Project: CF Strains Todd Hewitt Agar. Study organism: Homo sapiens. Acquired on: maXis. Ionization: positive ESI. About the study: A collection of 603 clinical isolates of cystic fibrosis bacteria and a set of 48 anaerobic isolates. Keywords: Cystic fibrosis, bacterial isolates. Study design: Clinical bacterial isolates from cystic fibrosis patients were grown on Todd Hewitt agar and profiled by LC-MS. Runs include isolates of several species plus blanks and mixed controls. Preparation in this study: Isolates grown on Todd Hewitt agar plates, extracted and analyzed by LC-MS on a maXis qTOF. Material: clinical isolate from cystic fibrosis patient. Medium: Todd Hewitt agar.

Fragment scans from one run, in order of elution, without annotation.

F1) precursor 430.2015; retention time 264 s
86.095:25 171.094:23 174.058:89 199.107:24 202.053:19 211.141:21 229.156:100 247.158:24 311.181:16 335.169:15

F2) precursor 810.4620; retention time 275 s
183.118:11 230.107:13 245.130:9 288.233:9 360.190:100 361.193:24 426.231:12 667.595:10 749.905:10 789.389:13

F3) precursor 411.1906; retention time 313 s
86.963:16 131.003:52 149.013:31 188.046:14 191.023:100 197.054:12 209.036:38 237.003:14 259.123:20 402.245:12

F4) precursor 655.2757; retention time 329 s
116.071:8 120.078:9 132.105:10 151.016:10 169.138:10 360.190:12 370.238:9 378.147:10 511.267:9 655.272:100

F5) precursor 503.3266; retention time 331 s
98.967:4 159.069:7 202.119:4 240.055:4 244.170:100 245.173:18 260.164:95 261.169:17 364.982:4

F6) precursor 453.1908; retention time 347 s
98.971:18 135.088:14 154.164:19 156.001:14 215.143:14 231.146:14 232.957:18 237.149:23 319.113:25 453.188:100

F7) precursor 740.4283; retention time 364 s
114.971:10 261.161:10 437.196:16 453.188:100 453.260:11 454.191:36 455.194:23 480.431:11 586.232:11 634.952:11

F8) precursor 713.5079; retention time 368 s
99.851:6 127.087:5 282.278:19 283.284:18 297.293:11 299.305:100 300.306:22 341.157:5 437.195:8 571.347:6

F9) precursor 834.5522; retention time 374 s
292.168:44 293.169:13 294.183:100 295.187:24 563.359:6 565.377:8

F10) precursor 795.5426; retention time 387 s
117.094:17 129.112:14 130.942:16 242.947:13 443.128:18 500.265:16 525.958:14 581.203:14 650.058:14 795.545:100

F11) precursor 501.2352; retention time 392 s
151.014:16 172.028:18 199.174:17 255.201:17 293.011:15 317.142:42 335.156:66 353.162:66 409.189:100 413.842:15

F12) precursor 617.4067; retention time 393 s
310.017:5 318.182:16 320.199:100 321.205:10 323.307:5 337.062:5 356.037:7 441.030:6 484.098:5 512.212:5

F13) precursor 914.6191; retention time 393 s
318.185:13 319.188:7 320.199:100 321.203:28 322.209:4 338.210:6 492.197:4 594.263:4 615.391:5 617.404:14

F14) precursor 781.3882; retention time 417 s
131.101:21 132.102:64 153.129:30 305.128:21 391.167:24 433.176:22 537.219:33 538.229:25 689.340:100 690.336:63

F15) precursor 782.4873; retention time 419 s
132.102:75 137.137:18 171.138:34 174.115:20 245.029:23 437.184:18 537.219:36 538.228:21 689.339:100 690.347:36

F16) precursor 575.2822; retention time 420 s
110.075:9 239.163:10 271.185:9 283.152:9 286.178:12 420.028:9 455.341:18 481.220:22 482.219:10 575.285:100

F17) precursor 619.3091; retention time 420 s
120.072:10 157.016:11 171.139:10 354.680:10 401.229:10 407.184:10 497.047:10 499.360:14 591.238:10 619.313:100

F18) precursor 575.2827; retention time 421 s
175.039:11 229.194:11 298.232:10 300.318:11 305.254:9 327.956:9 335.086:9 347.195:10 525.311:9 575.281:100

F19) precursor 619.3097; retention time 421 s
222.052:8 242.117:8 253.099:8 265.105:12 322.213:20 323.219:15 432.794:7 499.357:22 565.311:7 619.309:100

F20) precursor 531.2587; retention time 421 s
142.935:10 161.014:9 222.049:10 229.157:13 236.013:11 411.303:11 438.187:10 487.230:11 529.225:12 531.259:100

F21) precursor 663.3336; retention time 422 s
283.115:13 320.194:13 336.204:15 385.287:14 405.184:13 470.026:13 540.972:15 551.355:14 661.452:47 663.334:100

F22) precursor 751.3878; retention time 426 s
129.099:18 174.139:14 227.042:11 231.078:17 244.093:11 429.324:14 649.445:10 650.453:13 651.457:15 751.385:100

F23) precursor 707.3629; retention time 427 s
151.009:9 421.116:8 459.940:8 479.269:7 519.301:7 537.488:9 542.055:9 571.278:8 607.437:9 707.362:100

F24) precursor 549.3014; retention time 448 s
116.919:8 133.089:8 233.110:13 349.202:8 379.065:11 379.172:100 380.177:33 384.203:8 505.084:8 549.303:20

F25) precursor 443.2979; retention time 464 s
183.099:75 195.138:68 283.262:100 283.299:73 288.206:59 298.941:60 338.314:71 340.320:69 351.255:64 425.328:75

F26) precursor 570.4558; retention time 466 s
131.001:45 187.012:42 211.054:38 256.087:37 257.818:43 381.261:54 382.256:47 399.203:100 400.266:38 471.234:38

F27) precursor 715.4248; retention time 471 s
105.949:13 192.961:14 199.011:13 224.890:18 348.287:18 423.305:28 511.457:14 575.318:14 575.506:14 715.422:100

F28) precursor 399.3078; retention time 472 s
95.048:13 97.064:11 115.041:12 123.125:14 125.063:13 149.012:13 167.140:13 229.149:12 281.092:10 399.309:100

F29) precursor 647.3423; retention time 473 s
113.058:12 139.870:11 196.136:13 221.987:11 277.153:13 351.242:22 381.255:11 424.312:14 603.306:11 647.339:100

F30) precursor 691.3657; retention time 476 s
115.077:18 169.022:16 185.154:45 239.091:23 292.800:18 339.284:16 380.171:22 425.210:20 551.510:17 691.360:100
